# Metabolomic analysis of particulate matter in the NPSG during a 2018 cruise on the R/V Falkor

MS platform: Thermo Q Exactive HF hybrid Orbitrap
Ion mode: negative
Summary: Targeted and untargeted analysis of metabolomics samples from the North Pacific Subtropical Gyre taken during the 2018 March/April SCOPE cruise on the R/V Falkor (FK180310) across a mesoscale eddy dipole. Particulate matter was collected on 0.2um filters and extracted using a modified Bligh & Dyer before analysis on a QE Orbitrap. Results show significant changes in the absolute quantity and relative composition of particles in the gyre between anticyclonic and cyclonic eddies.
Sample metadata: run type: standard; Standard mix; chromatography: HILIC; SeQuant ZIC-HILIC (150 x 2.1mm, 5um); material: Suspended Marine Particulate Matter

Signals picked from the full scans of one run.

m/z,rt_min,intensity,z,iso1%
61.008,0.30,1.5e5,-,-
121.040,0.30,1.3e5,-,-
101.023,0.32,1.3e5,-,-
157.051,0.33,4.7e5,-,-
171.067,0.33,4.3e5,-,-
159.066,0.33,3.8e5,-,-
122.035,0.33,3.2e5,-,-
163.062,0.33,3.1e5,-,-
186.078,0.33,2.7e5,-,-
146.071,0.33,2.6e5,-,-
149.046,0.33,1.7e5,-,-
93.008,0.33,1.6e5,-,-
187.097,0.33,1.5e5,-,-
111.019,0.33,1.2e5,-,-
85.028,0.35,2.2e5,-,-
61.036,0.35,2.0e5,-,-
136.076,0.37,1.2e5,-,-
60.957,0.38,2.6e5,-,-
60.974,0.38,1.4e5,-,-
157.015,0.38,1.3e5,-,-
105.959,0.40,1.8e5,-,-
210.059,0.40,9.0e4,-,-
156.942,0.41,9.2e4,-,-
206.937,0.45,1.1e5,-,-
375.202,0.45,7.9e4,-,-
61.036,0.46,1.8e5,-,-
60.973,0.46,1.2e5,-,-
61.010,0.48,1.9e5,-,-
227.394,0.48,1.8e5,-,-
135.067,0.48,1.5e5,-,-
149.046,0.48,1.4e5,-,-
442.853,0.48,1.2e5,-,-
137.035,0.48,1.2e5,-,-
113.060,0.48,1.1e5,-,-
215.074,0.48,9.0e4,-,-
164.963,0.48,8.6e4,-,-
161.046,0.48,7.7e4,-,-
141.965,0.49,1.2e5,-,-
75.993,0.49,1.1e5,-,-
198.078,0.51,1.8e5,-,-
219.087,0.51,1.3e5,-,-
189.942,0.51,1.1e5,-,-
72.008,0.51,8.9e4,-,-
601.800,0.53,1.4e5,-,-
121.040,0.53,1.1e5,-,-
347.171,0.54,1.4e5,-,-
241.108,0.54,1.1e5,-,-
401.871,0.54,9.2e4,-,-
229.144,0.54,7.7e4,-,-
60.973,0.56,1.6e5,-,-
632.792,0.56,1.1e5,-,-
96.008,0.56,1.1e5,-,-
68.013,0.57,5.1e5,-,-
114.018,0.57,2.4e5,-,-
125.035,0.57,1.9e5,-,-
74.024,0.57,1.7e5,-,-
165.077,0.57,1.1e5,-,-
213.073,0.57,1.1e5,-,-
190.073,0.57,1.0e5,-,-
275.114,0.57,9.9e4,-,-
227.128,0.59,1.1e5,-,-
60.977,0.60,1.3e5,-,-
515.832,0.63,1.4e5,-,-
101.023,0.63,1.2e5,-,-
219.087,0.66,1.1e5,-,-
247.931,0.68,9.1e4,-,-
133.051,0.70,5.1e5,-,-
157.051,0.70,4.4e5,-,-
375.203,0.70,1.0e5,-,-
105.935,0.70,7.5e4,-,-
227.388,0.71,1.7e5,-,-
129.091,0.71,1.4e5,-,-
192.911,0.71,9.8e4,-,-
229.108,0.71,9.1e4,-,-
257.103,0.71,9.0e4,-,-
157.015,0.73,8.8e4,-,-
227.384,0.74,1.8e5,-,-
61.027,0.76,2.7e5,-,-
227.201,0.76,2.0e5,-,-
74.024,0.76,1.4e5,-,-
60.870,0.77,4.6e5,-,-
601.799,0.77,1.3e5,-,-
275.114,0.77,9.4e4,-,-
155.070,0.79,9.8e4,-,-
117.091,0.81,1.7e5,-,-
121.040,0.81,1.2e5,-,-
61.009,0.82,1.6e5,-,-
84.008,0.82,1.5e5,-,-
149.046,0.82,1.0e5,-,-
134.894,0.85,1.0e5,-,-
315.145,0.85,9.0e4,-,-
215.074,0.85,7.8e4,-,-
125.899,0.85,6.7e4,-,-
124.001,0.87,8.6e4,-,-
165.077,0.88,1.2e5,-,-
272.922,0.88,1.1e5,-,-
113.060,0.88,1.1e5,-,-
61.027,0.91,3.2e5,-,-
213.073,0.91,1.2e5,-,-
335.172,0.91,1.2e5,-,-
257.140,0.91,8.7e4,-,-
136.076,0.93,1.1e5,-,-
61.036,0.95,2.0e5,-,-
103.039,0.95,7.5e4,-,-
61.010,0.96,1.6e5,-,-
114.018,0.98,2.0e5,-,-
74.024,0.98,1.4e5,-,-
227.378,0.99,1.8e5,-,-
291.145,1.01,1.5e5,-,-
89.023,1.01,9.8e4,-,-
378.874,1.02,1.7e5,-,-
156.942,1.02,9.4e4,-,-
75.008,1.04,1.6e5,-,-
60.977,1.04,1.2e5,-,-
201.113,1.05,1.3e5,-,-
115.039,1.07,1.7e5,-,-
210.078,1.07,1.6e5,-,-
84.027,1.07,8.5e4,-,-
391.198,1.07,7.0e4,-,-
146.071,1.08,1.9e5,-,-
61.006,1.08,1.4e5,-,-
113.060,1.08,1.3e5,-,-
185.154,1.08,1.2e5,-,-
200.173,1.08,8.4e4,-,-
157.015,1.10,1.2e5,-,-
84.008,1.12,1.5e5,-,-
137.035,1.12,1.3e5,-,-
121.051,1.13,5.0e5,-,-
159.067,1.13,4.9e5,-,-
122.035,1.13,4.6e5,-,-
111.055,1.13,4.6e5,-,-
124.051,1.13,4.5e5,-,-
107.024,1.13,4.4e5,-,-
110.035,1.13,4.4e5,-,-
81.045,1.13,4.4e5,-,-
157.051,1.13,4.0e5,-,-
150.066,1.13,4.0e5,-,-
95.024,1.13,3.9e5,-,-
175.062,1.13,3.8e5,-,-
147.067,1.13,3.8e5,-,-
138.066,1.13,3.7e5,-,-
162.066,1.13,3.6e5,-,-
99.019,1.13,3.4e5,-,-
177.077,1.13,3.2e5,-,-
173.082,1.13,3.1e5,-,-
144.056,1.13,2.8e5,-,-
135.067,1.13,2.7e5,-,-
121.040,1.13,2.6e5,-,-
114.018,1.13,2.5e5,-,-
108.056,1.13,2.4e5,-,-
134.071,1.13,2.4e5,-,-
172.062,1.13,2.4e5,-,-
100.039,1.13,2.2e5,-,-
198.078,1.13,2.2e5,-,-
125.035,1.13,2.2e5,-,-
149.046,1.13,2.1e5,-,-
165.077,1.13,2.1e5,-,-
189.077,1.13,2.0e5,-,-
93.008,1.13,2.0e5,-,-
190.073,1.13,1.9e5,-,-
187.061,1.13,1.9e5,-,-
202.073,1.13,1.8e5,-,-
200.094,1.13,1.8e5,-,-
216.089,1.13,1.6e5,-,-
161.046,1.13,1.5e5,-,-
135.055,1.13,1.4e5,-,-
98.035,1.13,1.3e5,-,-
213.089,1.13,1.3e5,-,-
133.040,1.13,1.3e5,-,-
116.024,1.13,1.2e5,-,-
119.024,1.13,1.1e5,-,-
183.067,1.13,1.1e5,-,-
150.030,1.13,8.6e4,-,-
219.124,1.13,8.1e4,-,-
130.040,1.15,4.8e5,-,-
118.040,1.15,4.1e5,-,-
227.379,1.15,1.8e5,-,-
146.035,1.15,9.5e4,-,-
60.975,1.16,1.7e5,-,-
233.103,1.16,1.2e5,-,-
97.065,1.18,1.8e5,-,-
229.108,1.18,1.1e5,-,-
157.015,1.21,9.8e4,-,-
61.005,1.30,1.9e5,-,-
119.060,1.30,1.5e5,-,-
115.039,1.30,1.3e5,-,-
156.942,1.30,9.7e4,-,-
101.034,1.30,6.9e4,-,-
227.201,1.32,1.4e5,-,-
105.935,1.32,1.4e5,-,-
125.899,1.32,9.0e4,-,-
186.078,1.33,2.5e5,-,-
227.372,1.33,1.8e5,-,-
78.918,1.33,1.5e5,-,-
305.125,1.33,7.3e4,-,-
130.040,1.35,4.7e5,-,-
118.040,1.35,4.7e5,-,-
120.056,1.35,4.3e5,-,-
157.051,1.35,3.8e5,-,-
171.067,1.35,3.8e5,-,-
